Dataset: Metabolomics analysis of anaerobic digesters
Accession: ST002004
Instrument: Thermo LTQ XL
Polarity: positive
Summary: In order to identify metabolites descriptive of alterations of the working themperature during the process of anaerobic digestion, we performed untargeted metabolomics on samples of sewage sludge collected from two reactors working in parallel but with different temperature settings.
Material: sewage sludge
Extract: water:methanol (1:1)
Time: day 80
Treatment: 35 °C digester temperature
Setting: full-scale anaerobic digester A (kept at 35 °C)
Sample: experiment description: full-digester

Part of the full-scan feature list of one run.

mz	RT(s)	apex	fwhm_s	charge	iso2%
112.895	1154	2.1e4	21	-	-
87.091	1154	9.2e3	10	-	-
105.042	1155	1.3e4	16	-	-
98.975	1155	1.1e4	13	-	-
139.991	1155	9.8e3	13	-	-
109.076	1155	9.5e3	18	-	-
286.128	1155	9.1e3	14	-	-
212.086	1155	9.0e3	28	-	-
114.892	1155	9.0e3	42	-	-
267.171	1155	8.4e3	9	-	-
66.149	1156	1.1e4	256	-	-
398.002	1157	1.1e4	23	-	-
406.202	1157	9.0e3	5	-	-
199.180	1158	1.1e4	35	-	-
117.113	1158	9.2e3	21	-	-
158.153	1158	8.5e3	5	-	-
184.045	1158	7.5e3	5	-	-
164.107	1159	8.0e4	8	-	-
326.067	1159	1.7e4	17	-	-
104.992	1159	1.2e4	12	-	-
200.018	1159	1.1e4	10	-	-
167.110	1159	9.9e3	15	-	-
358.368	1159	9.8e3	21	-	-
183.975	1159	9.3e3	10	-	-
200.019	1160	1.0e4	8	-	-
141.005	1160	7.5e3	18	-	-
204.016	1161	1.1e4	9	-	-
411.321	1161	7.5e3	11	-	-
286.122	1162	1.4e4	5	-	-
567.328	1162	1.0e4	10	-	-
96.921	1162	9.1e3	32	-	-
124.087	1162	8.6e3	11	-	-
180.994	1162	8.0e3	13	-	-
165.109	1163	3.0e5	26	-	-
118.086	1163	2.7e4	42	-	-
414.953	1163	1.3e4	51	-	-
289.113	1163	9.0e3	41	-	-
166.116	1163	9.0e3	13	-	-
449.216	1163	7.9e3	9	-	-
200.019	1166	1.2e4	6	-	-
80.993	1166	1.0e4	13	-	-
274.273	1167	8.0e3	21	-	-
158.996	1168	1.1e5	20	-	-
146.094	1170	1.3e4	11	-	-
294.929	1170	8.0e3	15	-	-
268.102	1171	1.5e4	29	-	-
306.263	1171	9.9e3	145	-	-
61.047	1171	8.1e3	18	-	-
164.101	1172	2.4e4	5	-	-
267.172	1172	1.1e4	30	-	-
98.975	1172	1.0e4	14	-	-
168.122	1173	8.3e3	12	-	-
204.141	1174	1.8e4	17	-	-
241.528	1174	1.4e4	9	-	-
286.106	1175	2.0e4	21	-	-
164.094	1175	9.3e3	10	-	-
165.109	1176	2.9e5	7	-	-
112.895	1176	1.8e4	39	-	-
77.071	1176	1.6e4	19	-	-
325.073	1179	1.9e4	28	-	-
138.938	1179	1.1e4	33	-	-
193.142	1179	7.9e3	22	-	-
146.980	1180	2.1e4	29	-	-
164.140	1180	1.7e4	30	-	-
164.079	1180	1.7e4	29	-	-
130.158	1181	1.4e5	27	-	-
286.108	1181	3.7e4	4	-	-
286.120	1181	2.6e4	27	-	-
146.093	1181	2.3e4	7	-	-
398.002	1181	8.2e3	18	-	-
164.102	1182	2.7e4	4	-	-
212.086	1183	1.1e4	35	-	-
163.132	1183	9.0e3	6	-	-
330.336	1185	9.2e3	10	-	-
207.159	1185	7.6e3	14	-	-
358.367	1186	8.5e3	37	-	-
150.095	1186	8.1e3	4	-	-
81.987	1187	3.5e4	30	-	-
77.071	1187	1.6e4	4	-	-
166.112	1187	1.4e4	24	-	-
83.060	1187	1.2e4	22	-	-
158.996	1188	6.7e4	39	-	-
124.086	1188	1.5e4	23	-	-
167.110	1188	1.1e4	28	-	-
181.978	1188	9.5e3	39	-	-
294.929	1188	9.3e3	13	-	-
372.347	1188	8.4e3	9	-	-
114.091	1189	1.5e4	27	-	-
411.321	1189	7.7e3	5	-	-
146.095	1190	8.1e3	8	-	-
286.122	1191	1.8e4	25	-	-
164.095	1191	1.0e4	16	-	-
165.107	1193	2.0e4	24	-	-
158.985	1193	1.3e4	39	-	-
449.216	1193	1.1e4	34	-	-
64.015	1194	3.5e5	8	-	-
192.141	1194	6.3e4	31	-	-
77.071	1194	1.6e4	9	-	-
325.072	1195	2.2e4	13	-	-
289.112	1196	8.6e3	21	-	-
288.117	1197	1.2e4	22	-	-
286.127	1197	9.4e3	11	-	-
146.093	1197	2.4e4	18	-	-
130.159	1198	1.3e5	29	-	-
164.107	1198	6.2e4	12	-	-
309.098	1199	9.4e3	15	-	-
64.015	1200	3.4e5	9	-	-
165.109	1200	3.2e5	25	-	-
164.117	1200	2.0e4	4	-	-
61.047	1200	8.6e3	25	-	-
330.336	1200	8.1e3	7	-	-
77.071	1203	1.3e4	8	-	-
268.097	1204	2.4e4	9	-	-
131.162	1204	1.6e4	18	-	-
151.096	1204	1.2e4	10	-	-
163.132	1204	8.9e3	17	-	-
184.045	1204	7.9e3	7	-	-
243.287	1205	1.1e4	34	-	-
140.001	1206	1.9e5	4	-	-
81.987	1206	2.7e4	20	-	-
164.097	1206	1.0e4	22	-	-
167.110	1206	9.9e3	9	-	-
325.072	1206	1.5e4	8	-	-
149.117	1206	8.2e3	9	-	-
305.087	1206	8.2e3	13	-	-
59.047	1206	7.7e3	14	-	-
118.086	1207	1.9e4	14	-	-
225.002	1207	8.5e3	7	-	-
140.001	1208	2.0e5	22	1	-
256.964	1208	1.5e4	8	-	-
89.071	1208	1.0e4	5	-	-
64.015	1209	3.5e5	5	-	-
96.921	1209	1.0e4	18	-	-
81.987	1210	2.9e4	13	-	-
158.985	1212	1.2e4	18	-	-
98.975	1212	1.1e4	22	-	-
414.953	1212	9.1e3	5	-	-
164.079	1213	1.5e4	22	-	-
267.172	1213	9.8e3	22	-	-
286.108	1215	1.4e4	10	-	-
178.125	1215	3.9e4	47	-	-
146.094	1215	1.4e4	17	-	-
155.154	1215	9.4e3	31	-	-
338.967	1215	8.4e3	14	-	-
286.099	1215	7.5e3	12	-	-
242.087	1216	1.7e4	66	-	-
164.140	1216	1.4e4	29	-	-
199.001	1216	8.9e3	36	-	-
64.015	1217	3.3e5	10	-	-
118.086	1217	1.9e4	12	-	-
326.068	1217	1.7e4	31	-	-
166.116	1217	9.4e3	46	-	-
56.049	1217	7.7e3	5	-	-
243.287	1218	9.6e3	13	-	-
172.152	1218	8.6e3	16	-	-
325.072	1219	2.4e4	12	-	-
104.992	1220	1.1e4	67	-	-
286.120	1221	2.1e4	18	-	-
104.107	1221	1.0e4	21	-	-
289.113	1221	1.0e4	28	-	-
165.109	1222	3.3e5	25	-	-
287.116	1222	1.5e5	120	-	-
59.059	1222	2.8e4	10	-	-
207.159	1222	9.0e3	45	-	-
411.321	1222	8.9e3	33	-	-
130.059	1222	8.0e3	12	-	-
81.987	1224	2.9e4	45	-	-
105.042	1224	1.2e4	36	-	-
204.016	1224	1.4e4	15	-	-
435.252	1226	1.5e4	8	-	-
406.202	1226	8.4e3	22	-	-
83.060	1226	8.2e3	23	-	-
256.964	1228	2.0e4	15	-	-
325.073	1229	2.1e4	35	-	-
114.091	1229	2.0e4	53	-	-
164.124	1229	9.7e3	9	-	-
372.347	1230	7.8e3	5	-	-
109.076	1230	7.8e3	20	-	-
117.113	1231	9.5e3	26	-	-
165.109	1232	3.0e5	5	-	-
183.047	1232	1.4e4	31	-	-
81.044	1232	1.2e4	12	-	-
507.328	1232	8.1e3	28	-	-
164.106	1234	8.9e4	13	-	-
286.107	1234	2.4e4	15	-	-
286.122	1234	1.8e4	14	-	-
240.999	1234	9.3e3	42	-	-
204.994	1235	4.2e4	73	-	-
146.095	1235	1.3e4	9	-	-
77.071	1235	8.9e3	27	-	-
80.993	1235	8.8e3	18	-	-
114.091	1236	1.1e4	4	-	-
223.005	1236	8.0e3	39	-	-
164.099	1240	1.7e4	12	-	-
59.062	1240	9.1e3	8	-	-
83.060	1240	7.5e3	15	-	-
286.107	1241	1.9e4	11	-	-
112.896	1241	1.6e4	10	-	-
151.096	1241	9.5e3	51	-	-
98.975	1242	8.6e3	13	-	-
199.039	1242	4.9e4	63	-	-
146.093	1242	2.6e4	18	-	-
218.996	1242	9.6e3	18	-	-
118.086	1243	1.6e4	6	-	-
274.274	1244	9.4e3	14	-	-
120.966	1245	1.6e4	9	-	-
131.162	1245	9.9e3	19	-	-
155.154	1245	9.4e3	11	-	-
114.892	1245	8.0e3	31	-	-
165.109	1246	3.2e5	14	-	-
419.276	1246	1.9e4	33	-	-
64.015	1247	3.4e5	7	-	-
326.068	1247	1.6e4	8	-	-
294.928	1247	8.2e3	7	-	-
286.107	1248	1.8e4	26	-	-
523.302	1248	1.1e4	34	-	-
268.103	1249	1.9e4	39	-	-
286.128	1249	9.7e3	9	-	-
130.059	1249	7.7e3	15	-	-
112.895	1250	1.8e4	38	-	-
326.066	1251	1.6e4	11	-	-
112.896	1252	1.2e4	6	-	-
80.993	1252	9.3e3	23	-	-
139.991	1252	8.9e3	8	-	-
81.988	1253	2.6e4	21	-	-
104.107	1253	9.1e3	49	-	-
83.060	1253	8.0e3	8	-	-
243.287	1254	9.0e3	22	-	-
406.201	1254	8.1e3	8	-	-
77.004	1254	7.9e3	4	-	-
165.109	1255	3.2e5	6	-	-
77.071	1255	1.0e4	33	-	-
195.122	1255	7.5e3	14	-	-
64.015	1256	3.1e5	10	-	-
218.996	1257	9.4e3	23	-	-
411.321	1257	8.7e3	9	-	-
98.975	1258	8.9e3	18	-	-
164.115	1259	3.7e4	8	-	-
358.367	1259	1.4e4	11	-	-
286.127	1259	8.6e3	22	-	-
449.216	1259	8.5e3	24	-	-
288.117	1260	1.7e4	11	-	-
56.049	1260	8.6e3	18	-	-
372.347	1260	8.2e3	34	-	-
158.985	1260	7.6e3	39	-	-
124.095	1261	1.1e4	7	-	-
105.042	1261	1.1e4	6	-	-
165.109	1263	3.2e5	5	-	-
146.093	1263	1.8e4	12	-	-
286.100	1263	8.0e3	14	-	-
64.015	1264	3.0e5	8	-	-
164.106	1264	8.4e4	12	-	-
268.097	1264	3.2e4	8	-	-
194.117	1264	7.7e3	8	-	-
166.106	1265	2.1e5	279	-	-
325.072	1265	1.9e4	16	-	-
150.094	1265	1.5e4	107	-	-
435.250	1265	1.2e4	23	-	-
118.086	1266	2.5e4	12	-	-
164.140	1266	1.5e4	10	-	-
112.896	1266	1.3e4	5	-	-
164.103	1267	3.6e4	5	-	-
267.172	1269	9.6e3	41	-	-
243.287	1269	8.0e3	5	-	-
165.109	1269	3.4e5	10	-	-
60.057	1269	9.6e3	32	-	-
354.941	1270	1.0e4	18	-	-
170.128	1271	1.7e4	16	-	-
288.117	1271	1.5e4	29	-	-
151.096	1271	1.0e4	14	-	-
213.934	1271	9.1e3	10	-	-
274.237	1271	8.5e3	11	-	-
609.175	1271	8.3e3	19	-	-
64.015	1272	3.0e5	5	-	-
286.106	1272	2.4e4	36	-	-
382.028	1272	9.3e3	31	-	-
286.119	1273	2.4e4	36	-	-
286.108	1273	1.9e4	6	-	-
289.113	1273	1.0e4	28	-	-
241.049	1273	9.1e3	33	-	-
287.117	1276	1.6e5	198	-	-
81.987	1276	1.9e4	6	-	-
330.336	1276	7.9e3	27	-	-
81.044	1276	7.7e3	25	-	-
165.109	1277	3.5e5	5	1	-
268.098	1277	2.2e4	9	-	-
164.088	1277	8.6e3	6	-	-
164.094	1277	8.2e3	14	-	-
204.016	1278	9.3e3	16	-	-
192.141	1278	6.2e4	113	-	-
158.996	1279	3.4e4	49	-	-
98.975	1279	9.6e3	15	-	-
309.098	1279	8.8e3	34	-	-
64.015	1281	2.5e5	5	-	-
81.987	1282	2.6e4	17	-	-
114.091	1282	1.7e4	52	-	-
165.109	1284	3.5e5	6	-	-
326.068	1285	1.5e4	32	-	-
124.086	1287	1.3e4	14	-	-
114.892	1287	9.4e3	51	-	-
104.992	1287	9.0e3	19	-	-
325.072	1287	1.7e4	22	-	-
146.093	1287	1.6e4	9	-	-
155.154	1288	8.9e3	24	-	-
83.060	1288	8.9e3	10	-	-
64.015	1289	2.8e5	8	-	-
60.057	1289	1.2e4	3	-	-
382.028	1289	8.8e3	14	-	-
193.143	1289	8.2e3	23	-	-
140.001	1290	1.4e5	40	-	-
406.202	1291	7.5e3	15	-	-
207.159	1292	8.1e3	47	-	-
286.107	1294	2.0e4	24	-	-
289.113	1294	1.3e4	33	-	-
165.109	1295	3.3e5	5	-	-
268.098	1295	1.1e4	15	-	-
164.093	1296	9.5e3	21	-	-
164.140	1297	1.8e4	15	-	-
306.264	1297	1.2e4	25	-	-
411.321	1297	1.1e4	33	-	-
81.987	1298	1.9e4	18	-	-
200.025	1298	1.1e4	8	-	-
81.044	1298	8.5e3	24	-	-
146.094	1299	2.8e4	11	-	-
199.180	1299	1.3e4	21	-	-
164.079	1300	1.8e4	25	-	-
60.057	1300	7.8e3	12	-	-
64.015	1301	2.8e5	13	-	-
243.287	1301	8.3e3	31	-	-
382.028	1302	9.2e3	10	-	-
523.302	1303	8.6e3	32	-	-
112.895	1304	1.8e4	14	-	-
105.042	1304	9.6e3	14	-	-
286.120	1305	2.1e4	21	-	-
118.086	1306	3.7e4	36	-	-
364.091	1307	2.5e4	47	-	-
164.140	1307	1.9e4	12	-	-
372.347	1307	1.0e4	16	-	-
286.107	1310	1.8e4	22	-	-
165.109	1311	3.5e5	15	1	-
64.015	1311	2.4e5	4	-	-
167.963	1312	1.1e4	35	-	-
182.031	1312	9.9e3	19	-	-
64.015	1313	2.7e5	4	-	-
326.068	1313	1.4e4	33	-	-
164.106	1314	9.4e4	6	-	-
192.141	1314	4.6e4	10	-	-
136.940	1314	3.2e4	35	-	-
124.094	1314	1.3e4	14	-	-
325.068	1314	9.1e3	9	-	-
131.162	1314	9.0e3	33	-	-
117.113	1315	1.4e4	9	-	-
83.060	1315	1.1e4	31	-	-
155.154	1315	7.6e3	5	-	-
164.116	1316	3.8e4	5	-	-
80.993	1316	7.9e3	7	-	-
268.096	1316	2.0e4	11	-	-
164.125	1316	9.2e3	15	-	-
104.107	1317	1.0e4	49	-	-
330.337	1318	8.6e3	39	-	-
165.109	1319	3.5e5	5	-	-
64.015	1319	2.5e5	6	-	-
219.017	1320	2.2e4	51	-	-
95.060	1320	8.5e3	34	-	-
112.895	1322	1.8e4	32	-	-
241.049	1322	8.3e3	7	-	-
114.091	1323	1.4e4	19	-	-
222.163	1323	8.1e3	7	-	-
60.057	1324	9.1e3	28	-	-
83.060	1324	8.2e3	17	-	-
609.176	1325	1.4e4	23	-	-
105.042	1325	1.2e4	7	-	-
95.024	1325	9.0e3	6	-	-
165.109	1325	3.6e5	6	-	-
64.015	1325	2.6e5	6	-	-
419.276	1325	2.0e4	26	-	-
482.404	1325	7.7e3	7	-	-
124.095	1326	1.4e4	14	-	-
268.098	1326	1.4e4	10	-	-
286.107	1327	2.0e4	18	-	-
60.044	1327	7.9e3	9	-	-
120.966	1328	1.9e4	12	-	-
243.287	1328	8.4e3	10	-	-
114.091	1330	1.6e4	32	-	-
455.348	1330	1.6e4	10	-	-
164.140	1331	1.0e4	6	-	-
64.015	1332	2.5e5	10	-	-
286.120	1332	2.3e4	20	-	-
268.102	1332	1.6e4	34	-	-
200.023	1333	3.3e5	32	-	-
140.001	1333	1.0e5	33	-	-
170.128	1333	2.2e4	13	-	-
146.094	1333	1.6e4	5	-	-
164.103	1334	3.3e4	17	-	-
242.087	1334	2.0e4	53	-	-
88.075	1334	7.6e4	18	-	-
178.125	1334	2.0e4	8	-	-
151.096	1334	1.1e4	19	-	-
286.098	1334	7.8e3	5	-	-
212.086	1335	1.7e4	61	-	-
